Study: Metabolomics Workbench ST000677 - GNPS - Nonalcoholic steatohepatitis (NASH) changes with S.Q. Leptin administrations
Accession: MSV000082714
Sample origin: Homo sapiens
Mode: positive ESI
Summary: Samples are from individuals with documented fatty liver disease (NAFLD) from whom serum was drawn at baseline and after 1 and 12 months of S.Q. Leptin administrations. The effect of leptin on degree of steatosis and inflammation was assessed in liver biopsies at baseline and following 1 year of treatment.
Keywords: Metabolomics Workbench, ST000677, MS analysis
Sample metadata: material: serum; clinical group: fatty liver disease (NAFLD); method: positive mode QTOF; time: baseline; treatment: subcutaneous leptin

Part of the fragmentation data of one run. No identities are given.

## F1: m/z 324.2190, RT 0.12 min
(121.029,11)
(149.023,559)
(205.084,247)
(279.091,47)
(279.159,510)
(289.162,13)
(307.186,16)
(307.243,14)
(324.217,1000)

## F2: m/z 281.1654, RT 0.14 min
(57.072,26)
(121.032,22)
(123.034,23)
(149.023,495)
(150.026,730)
(151.028,1000)
(206.089,86)
(207.091,167)
(236.949,22)
(281.167,313)

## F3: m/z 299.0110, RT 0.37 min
(135.002,1000)
(186.999,39)
(211.123,25)
(217.004,70)
(217.081,31)
(225.101,28)
(271.141,42)
(299.009,585)

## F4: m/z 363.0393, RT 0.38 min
(131.007,39)
(132.016,16)
(277.000,624)
(363.037,1000)

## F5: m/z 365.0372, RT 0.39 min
(131.007,33)
(132.016,10)
(135.000,13)
(201.049,45)
(203.054,9)
(276.997,10)
(277.999,12)
(278.998,431)
(282.971,9)
(283.022,29)
(283.042,16)
(283.100,15)
(365.036,1000)

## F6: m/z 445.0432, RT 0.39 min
(131.007,30)
(277.000,437)
(363.037,1000)
(445.040,722)

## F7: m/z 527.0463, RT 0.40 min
(131.007,21)
(276.999,298)
(363.037,968)
(445.040,703)
(527.043,1000)

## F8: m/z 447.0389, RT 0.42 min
(131.008,31)
(278.997,381)
(365.037,1000)
(403.032,41)
(447.039,820)

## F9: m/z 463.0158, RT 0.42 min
(135.003,436)
(186.995,37)
(217.004,66)
(217.081,59)
(268.998,42)
(299.009,945)
(299.125,108)
(343.099,27)
(381.013,429)
(381.092,46)
(381.138,33)
(381.189,27)
(381.221,25)
(402.986,29)
(403.055,26)
(403.147,41)
(419.017,28)
(463.016,1000)

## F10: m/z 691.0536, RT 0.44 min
(133.085,23)
(191.121,19)
(203.160,26)
(362.942,26)
(363.039,334)
(409.163,41)
(410.161,50)
(411.164,62)
(413.267,34)
(445.043,461)
(526.904,32)
(527.043,792)
(609.059,108)
(630.953,27)
(631.019,23)
(674.486,20)
(682.470,59)
(691.051,1000)

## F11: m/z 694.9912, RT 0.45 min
(202.967,114)
(268.998,181)
(284.969,401)
(366.982,78)
(409.167,155)
(433.007,229)
(448.980,199)
(463.022,84)
(515.021,94)
(530.986,521)
(531.010,70)
(531.069,67)
(612.990,106)
(635.010,228)
(635.156,128)
(649.220,96)
(651.041,94)
(694.985,1000)

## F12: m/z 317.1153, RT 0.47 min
(210.092,17)
(211.118,24)
(212.102,24)
(225.079,22)
(225.101,24)
(227.116,34)
(235.134,14)
(241.093,32)
(242.103,17)
(255.112,47)
(256.118,13)
(271.143,17)
(283.108,54)
(284.115,41)
(287.135,22)
(299.138,443)
(300.140,37)
(317.116,1000)

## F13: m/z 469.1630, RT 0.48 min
(305.144,11)
(365.034,10)
(378.103,15)
(387.168,9)
(407.120,14)
(409.161,274)
(409.217,17)
(410.153,17)
(415.320,10)
(415.337,10)
(416.297,10)
(433.332,12)
(451.121,15)
(451.161,10)
(451.334,11)
(452.172,42)
(452.322,14)
(469.157,1000)

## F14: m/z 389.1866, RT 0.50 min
(59.064,25)
(93.069,25)
(105.071,297)
(106.073,171)
(107.078,52)
(121.063,36)
(122.068,22)
(130.059,23)
(147.069,27)
(252.101,23)
(260.186,19)
(307.109,79)
(329.076,27)
(345.035,33)
(353.241,47)
(371.251,66)
(372.225,26)
(389.187,1000)

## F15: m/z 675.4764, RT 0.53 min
(409.163,53)
(411.167,21)
(437.194,1000)
(666.960,46)
(675.474,990)

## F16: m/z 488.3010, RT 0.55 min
(74.097,189)
(101.071,8)
(101.107,9)
(102.129,104)
(119.084,18)
(135.083,5)
(387.176,5)
(415.212,23)
(415.231,6)
(452.314,7)
(453.365,7)
(471.351,12)
(486.737,8)
(488.302,1000)

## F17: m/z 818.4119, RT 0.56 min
(119.085,99)
(135.080,26)
(267.124,22)
(281.139,68)
(387.181,305)
(404.207,204)
(415.212,1000)
(432.238,530)
(818.413,286)

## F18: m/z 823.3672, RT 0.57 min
(409.164,273)
(437.195,1000)
(823.367,281)

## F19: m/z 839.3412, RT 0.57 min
(425.136,281)
(437.197,24)
(453.168,1000)
(839.343,218)

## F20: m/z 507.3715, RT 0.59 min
(89.058,27)
(115.111,32)
(133.084,34)
(145.119,44)
(147.100,43)
(159.136,63)
(177.112,24)
(191.130,41)
(203.166,25)
(429.343,25)
(453.354,29)
(454.337,47)
(489.344,28)
(490.367,36)
(498.854,257)
(499.359,33)
(505.746,29)
(507.365,1000)

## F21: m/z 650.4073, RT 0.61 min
(119.085,33)
(135.079,13)
(219.174,490)
(415.211,143)
(432.236,21)
(650.406,1000)

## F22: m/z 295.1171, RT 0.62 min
(79.058,54)
(97.031,64)
(99.051,39)
(105.072,123)
(127.041,62)
(133.064,1000)
(137.136,39)
(151.077,41)
(161.134,35)
(162.101,118)
(165.119,36)
(221.124,41)
(235.142,68)
(249.216,120)
(259.205,80)
(277.112,59)
(277.218,457)
(295.118,746)

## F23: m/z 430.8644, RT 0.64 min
(119.086,94)
(129.053,36)
(133.065,750)
(177.128,34)
(279.122,173)
(297.134,1000)
(317.270,54)
(357.132,26)
(367.298,99)
(377.287,26)
(395.294,186)
(396.200,27)
(413.187,79)
(413.206,28)
(413.293,114)
(413.309,75)
(414.192,66)
(415.208,142)

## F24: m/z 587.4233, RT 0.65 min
(59.052,14)
(89.061,24)
(133.085,29)
(145.122,28)
(159.139,27)
(173.078,33)
(177.114,24)
(191.127,27)
(203.164,25)
(247.188,15)
(371.232,15)
(437.194,99)
(437.220,15)
(552.430,16)
(570.417,15)
(578.909,100)
(579.412,14)
(587.422,1000)

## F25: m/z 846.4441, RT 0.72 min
(119.086,126)
(135.080,48)
(281.138,120)
(295.118,36)
(397.201,40)
(415.211,1000)
(432.238,538)
(846.442,196)

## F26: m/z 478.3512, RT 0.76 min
(89.061,47)
(133.087,47)
(147.105,32)
(159.138,54)
(177.117,39)
(223.165,48)
(297.129,54)
(405.120,255)
(437.196,205)
(443.302,38)
(443.327,39)
(450.200,91)
(460.187,125)
(461.190,737)
(461.326,167)
(461.387,31)
(469.837,304)
(478.346,1000)

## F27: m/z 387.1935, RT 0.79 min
(83.050,29)
(105.069,34)
(175.016,358)
(227.046,32)
(231.078,56)
(258.057,19)
(275.068,105)
(313.119,62)
(314.124,184)
(331.131,931)
(370.186,321)
(387.194,1000)

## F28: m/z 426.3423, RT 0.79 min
(59.052,70)
(101.099,24)
(103.077,32)
(115.113,29)
(119.086,27)
(159.135,117)
(173.152,77)
(205.158,23)
(217.178,64)
(219.161,24)
(223.170,36)
(275.217,31)
(373.272,28)
(390.349,49)
(391.282,35)
(391.298,46)
(409.316,803)
(426.344,1000)

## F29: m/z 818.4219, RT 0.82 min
(119.085,54)
(281.139,43)
(331.131,86)
(387.193,1000)
(403.226,24)
(404.219,284)
(415.213,447)
(416.214,42)
(432.240,178)
(801.386,35)
(818.421,410)

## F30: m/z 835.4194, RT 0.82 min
(420.220,31)
(421.169,27)
(421.220,1000)
(437.194,247)
(835.420,751)

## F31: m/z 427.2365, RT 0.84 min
(59.062,197)
(159.137,9)
(217.179,7)
(263.097,5)
(284.179,15)
(344.983,8)
(363.325,16)
(391.319,28)
(409.283,7)
(409.306,16)
(409.358,11)
(410.290,17)
(410.320,97)
(427.231,1000)

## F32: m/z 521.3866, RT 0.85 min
(59.051,22)
(159.139,26)
(177.110,29)
(191.138,22)
(203.159,26)
(270.729,21)
(321.224,26)
(325.098,34)
(437.189,27)
(438.201,24)
(439.197,185)
(459.176,486)
(503.318,58)
(504.283,29)
(504.357,29)
(512.868,187)
(513.371,29)
(521.386,1000)

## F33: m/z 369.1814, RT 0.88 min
(83.050,91)
(133.064,49)
(145.099,21)
(173.095,63)
(175.014,56)
(219.099,44)
(227.045,52)
(257.058,124)
(313.121,1000)
(333.270,24)
(351.300,24)
(369.185,915)

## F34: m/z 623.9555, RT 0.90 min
(59.057,17)
(89.063,37)
(103.077,27)
(131.110,7)
(133.092,21)
(134.100,22)
(145.127,8)
(147.097,34)
(159.148,20)
(160.137,8)
(203.162,22)
(205.144,14)
(437.185,46)
(438.200,13)
(515.374,14)
(564.147,22)
(615.442,127)
(623.955,1000)

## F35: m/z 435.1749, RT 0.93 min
(107.095,8)
(119.084,64)
(120.087,49)
(121.089,11)
(133.068,15)
(134.067,10)
(135.080,8)
(137.083,7)
(284.144,13)
(321.139,19)
(382.285,8)
(389.363,8)
(399.301,10)
(417.214,13)
(417.339,14)
(418.219,117)
(418.259,14)
(435.173,1000)

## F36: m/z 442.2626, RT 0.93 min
(100.114,20)
(119.085,172)
(133.063,17)
(133.098,12)
(135.076,17)
(263.127,65)
(379.321,12)
(389.321,25)
(389.344,22)
(397.201,204)
(407.325,17)
(407.351,14)
(424.345,11)
(425.241,16)
(425.317,13)
(425.357,21)
(433.825,13)
(442.257,1000)

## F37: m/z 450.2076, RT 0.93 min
(119.086,348)
(135.079,41)
(299.097,30)
(338.020,24)
(349.101,31)
(393.085,21)
(394.090,59)
(397.306,47)
(397.328,21)
(404.359,24)
(405.163,27)
(414.333,52)
(415.322,36)
(432.358,77)
(433.177,1000)
(433.310,35)
(450.209,284)

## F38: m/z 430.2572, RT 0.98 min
(59.063,19)
(88.078,25)
(88.113,481)
(115.077,50)
(119.083,33)
(133.064,459)
(133.098,30)
(179.147,18)
(189.161,27)
(251.127,415)
(279.122,102)
(333.290,39)
(359.304,20)
(385.203,75)
(395.184,18)
(413.204,224)
(413.286,25)
(430.257,1000)

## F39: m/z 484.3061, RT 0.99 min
(59.051,34)
(88.112,364)
(100.113,26)
(115.110,30)
(173.152,63)
(217.179,33)
(319.256,28)
(327.206,37)
(385.343,27)
(389.341,95)
(395.332,38)
(403.356,353)
(413.342,315)
(421.362,50)
(431.349,625)
(449.363,494)
(467.365,975)
(484.305,1000)

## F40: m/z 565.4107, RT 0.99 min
(59.062,29)
(89.061,31)
(133.084,29)
(145.123,20)
(159.139,38)
(191.130,24)
(203.165,22)
(205.148,20)
(235.159,23)
(365.247,19)
(484.335,19)
(505.228,23)
(505.319,116)
(506.227,44)
(556.895,180)
(557.398,20)
(563.622,39)
(565.410,1000)

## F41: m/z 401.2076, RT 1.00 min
(59.062,617)
(88.113,319)
(89.117,124)
(119.089,21)
(133.065,56)
(134.073,23)
(187.109,33)
(233.119,43)
(234.126,40)
(243.117,38)
(299.181,23)
(338.187,50)
(341.091,52)
(345.134,78)
(366.282,21)
(383.307,26)
(384.183,21)
(401.209,1000)

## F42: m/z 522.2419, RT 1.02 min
(88.114,30)
(105.070,143)
(119.051,51)
(145.119,30)
(159.138,29)
(260.995,34)
(265.107,100)
(337.021,61)
(385.167,124)
(393.083,340)
(399.145,33)
(449.147,940)
(466.179,39)
(505.223,1000)
(505.345,30)
(513.372,151)
(513.872,46)
(522.248,818)

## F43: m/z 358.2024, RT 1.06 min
(59.063,60)
(119.084,34)
(149.023,81)
(173.131,71)
(205.083,71)
(229.036,43)
(256.965,217)
(281.246,44)
(291.226,41)
(309.201,46)
(313.144,264)
(323.261,48)
(341.094,1000)
(341.198,38)
(341.223,33)
(341.271,54)
(341.305,42)
(358.202,853)

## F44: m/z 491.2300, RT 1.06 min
(59.061,181)
(333.237,63)
(385.338,68)
(387.267,39)
(403.353,89)
(413.344,111)
(427.352,41)
(431.252,118)
(432.219,356)
(437.343,47)
(445.378,110)
(455.346,85)
(455.374,53)
(471.874,43)
(473.362,576)
(474.370,43)
(489.693,71)
(491.234,1000)

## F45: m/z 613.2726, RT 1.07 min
(301.140,163)
(335.124,1000)
(596.168,58)
(613.281,244)

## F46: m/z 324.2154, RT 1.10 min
(131.067,33)
(149.023,480)
(185.098,24)
(205.071,25)
(205.089,159)
(230.250,44)
(231.115,35)
(240.134,36)
(265.152,47)
(279.092,121)
(279.161,468)
(289.149,59)
(289.215,20)
(306.238,51)
(307.183,61)
(307.193,102)
(307.272,92)
(324.216,1000)

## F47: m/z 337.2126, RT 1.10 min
(59.063,850)
(105.067,24)
(133.066,146)
(159.118,34)
(187.112,102)
(214.952,35)
(216.947,55)
(279.098,65)
(319.253,21)
(337.217,1000)

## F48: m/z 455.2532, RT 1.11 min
(59.062,336)
(89.060,9)
(401.325,7)
(419.354,13)
(420.317,8)
(437.197,7)
(437.340,12)
(438.325,7)
(446.834,21)
(455.253,1000)

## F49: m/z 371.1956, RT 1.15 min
(57.073,36)
(59.062,1000)
(101.059,29)
(111.046,31)
(119.086,42)
(129.051,43)
(147.064,56)
(157.098,79)
(166.952,38)
(185.129,105)
(221.150,137)
(241.171,30)
(268.258,111)
(268.974,144)
(275.273,60)
(354.193,59)
(355.206,37)
(371.197,882)

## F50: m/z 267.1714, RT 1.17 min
(80.975,54)
(95.085,28)
(98.984,1000)
(133.072,32)
(149.022,55)
(155.046,277)
(164.955,243)
(192.961,34)
(211.109,276)
(249.189,39)
(267.174,669)

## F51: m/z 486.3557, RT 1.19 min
(88.113,315)
(119.085,12)
(171.118,13)
(265.246,15)
(279.233,15)
(283.241,14)
(293.259,14)
(399.250,52)
(405.369,89)
(415.360,173)
(423.357,12)
(433.327,15)
(433.365,194)
(441.238,15)
(451.376,138)
(468.365,20)
(469.387,188)
(486.352,1000)

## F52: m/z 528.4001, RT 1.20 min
(159.136,35)
(161.122,24)
(203.162,24)
(279.233,30)
(305.244,31)
(345.271,22)
(349.307,54)
(363.280,34)
(387.270,26)
(405.380,40)
(433.368,42)
(439.357,54)
(457.354,47)
(475.380,110)
(493.390,242)
(511.392,372)
(519.872,120)
(528.402,1000)

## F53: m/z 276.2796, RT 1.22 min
(111.000,49)
(112.002,36)
(121.029,114)
(122.032,77)
(138.995,244)
(139.998,205)
(140.990,15)
(185.114,20)
(191.180,21)
(213.149,15)
(216.050,22)
(233.034,158)
(234.039,578)
(234.183,42)
(235.036,40)
(258.266,61)
(259.186,29)
(276.280,1000)

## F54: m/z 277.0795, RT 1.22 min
(98.975,25)
(112.997,99)
(121.028,223)
(139.999,25)
(140.991,622)
(234.047,26)
(235.034,937)
(277.079,1000)

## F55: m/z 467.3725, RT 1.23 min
(59.064,54)
(291.228,80)
(291.248,45)
(301.228,76)
(305.246,46)
(387.336,51)
(389.340,142)
(399.231,84)
(403.359,192)
(403.382,44)
(407.169,51)
(413.338,246)
(413.360,95)
(431.354,494)
(432.329,50)
(449.366,490)
(450.360,83)
(467.368,1000)

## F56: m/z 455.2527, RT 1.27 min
(59.062,364)
(119.086,91)
(133.064,35)
(173.163,23)
(177.108,25)
(283.178,27)
(284.181,22)
(319.268,44)
(377.333,61)
(391.356,67)
(395.342,55)
(401.344,98)
(419.332,27)
(419.349,25)
(419.370,56)
(437.370,29)
(446.834,100)
(455.253,1000)

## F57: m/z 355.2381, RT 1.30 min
(59.063,725)
(121.099,19)
(149.023,82)
(159.113,21)
(165.062,43)
(178.143,22)
(187.018,46)
(243.086,53)
(255.140,54)
(279.143,99)
(299.135,44)
(337.209,46)
(337.252,77)
(337.266,147)
(338.190,31)
(338.281,77)
(355.238,1000)

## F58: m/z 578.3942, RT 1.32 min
(184.072,120)
(502.330,57)
(520.338,1000)
(578.392,157)

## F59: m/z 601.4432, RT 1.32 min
(103.075,22)
(104.105,17)
(147.100,23)
(159.138,24)
(173.151,41)
(480.199,26)
(484.247,18)
(541.230,48)
(541.256,34)
(542.318,40)
(543.309,30)
(543.328,86)
(544.358,28)
(566.457,20)
(584.441,17)
(592.927,62)
(599.544,31)
(601.439,1000)

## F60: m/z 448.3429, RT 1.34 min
(223.051,65)
(271.207,29)
(279.113,46)
(319.048,51)
(335.180,38)
(375.112,162)
(431.174,1000)
(448.341,691)

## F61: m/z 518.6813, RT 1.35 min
(88.113,538)
(104.108,177)
(119.087,105)
(184.074,1000)
(322.273,173)
(415.209,196)
(455.194,968)
(459.249,701)
(482.376,338)
(483.312,562)
(483.356,212)
(500.319,344)
(500.373,495)
(500.398,215)
(501.235,172)
(501.298,216)
(501.365,431)
(501.426,129)

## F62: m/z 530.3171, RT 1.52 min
(104.107,19)
(146.980,16)
(261.206,23)
(279.229,18)
(281.247,27)
(317.271,21)
(389.272,58)
(389.295,22)
(441.378,23)
(471.250,236)
(477.410,16)
(485.288,22)
(495.400,19)
(495.416,21)
(513.320,15)
(513.423,52)
(518.333,23)
(530.323,1000)

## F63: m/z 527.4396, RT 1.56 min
(59.063,203)
(104.106,28)
(184.070,21)
(301.140,10)
(313.262,10)
(466.228,13)
(467.315,11)
(469.341,13)
(484.248,19)
(484.266,13)
(491.326,15)
(492.378,22)
(502.344,13)
(509.353,10)
(510.313,10)
(510.328,23)
(510.394,12)
(527.445,1000)

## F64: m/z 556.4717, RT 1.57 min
(89.060,102)
(133.085,220)
(177.111,139)
(184.073,33)
(221.138,48)
(283.178,37)
(327.200,44)
(371.228,1000)
(379.285,25)
(391.359,41)
(467.389,24)
(485.403,28)
(497.345,62)
(498.344,392)
(503.410,140)
(521.421,472)
(526.306,27)
(539.422,383)

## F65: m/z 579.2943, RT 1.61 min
(301.142,1000)
(460.258,28)
(519.334,41)
(520.339,27)
(521.326,25)
(521.350,131)
(579.288,214)

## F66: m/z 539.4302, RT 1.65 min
(223.165,44)
(279.227,29)
(343.270,32)
(379.284,44)
(391.359,101)
(392.373,32)
(393.380,34)
(405.376,64)
(457.409,40)
(458.403,29)
(467.390,46)
(468.401,55)
(485.403,94)
(503.413,379)
(504.414,154)
(521.420,1000)
(522.425,159)
(539.431,572)

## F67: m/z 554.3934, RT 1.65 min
(104.107,30)
(184.073,124)
(478.330,78)
(496.340,1000)
(554.394,145)

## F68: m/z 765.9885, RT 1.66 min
(459.249,203)
(518.322,1000)
(519.323,64)
(765.987,252)

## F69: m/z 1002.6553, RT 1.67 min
(184.072,5)
(459.250,5)
(496.343,63)
(518.325,91)
(519.315,6)
(534.302,13)
(599.405,7)
(755.022,12)
(910.490,8)
(991.675,229)
(992.646,5)
(992.684,9)
(1002.659,1000)

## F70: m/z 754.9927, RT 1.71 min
(104.108,32)
(184.074,47)
(459.250,147)
(478.333,48)
(496.341,729)
(497.345,40)
(518.323,1000)
(519.325,57)
(754.994,352)

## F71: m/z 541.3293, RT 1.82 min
(104.108,89)
(184.070,31)
(219.175,76)
(281.247,72)
(317.267,60)
(457.206,30)
(469.401,39)
(487.405,28)
(488.413,45)
(500.195,39)
(504.279,40)
(504.343,112)
(505.423,112)
(506.428,128)
(511.786,36)
(523.440,249)
(524.436,62)
(541.335,1000)

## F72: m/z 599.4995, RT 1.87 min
(59.063,146)
(319.195,1000)
(470.228,29)
(512.368,20)
(526.289,26)

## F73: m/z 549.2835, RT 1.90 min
(59.062,79)
(119.085,34)
(120.089,14)
(133.067,10)
(184.076,64)
(185.078,19)
(235.149,17)
(336.204,12)
(412.195,15)
(435.167,16)
(437.195,38)
(489.318,17)
(490.243,20)
(491.239,13)
(531.355,31)
(531.433,9)
(532.279,172)
(549.284,1000)

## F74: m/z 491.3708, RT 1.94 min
(117.011,29)
(147.021,35)
(165.030,59)
(183.039,103)
(211.130,105)
(229.002,336)
(239.163,39)
(303.230,25)
(379.105,78)
(417.159,20)
(435.169,926)
(491.371,1000)
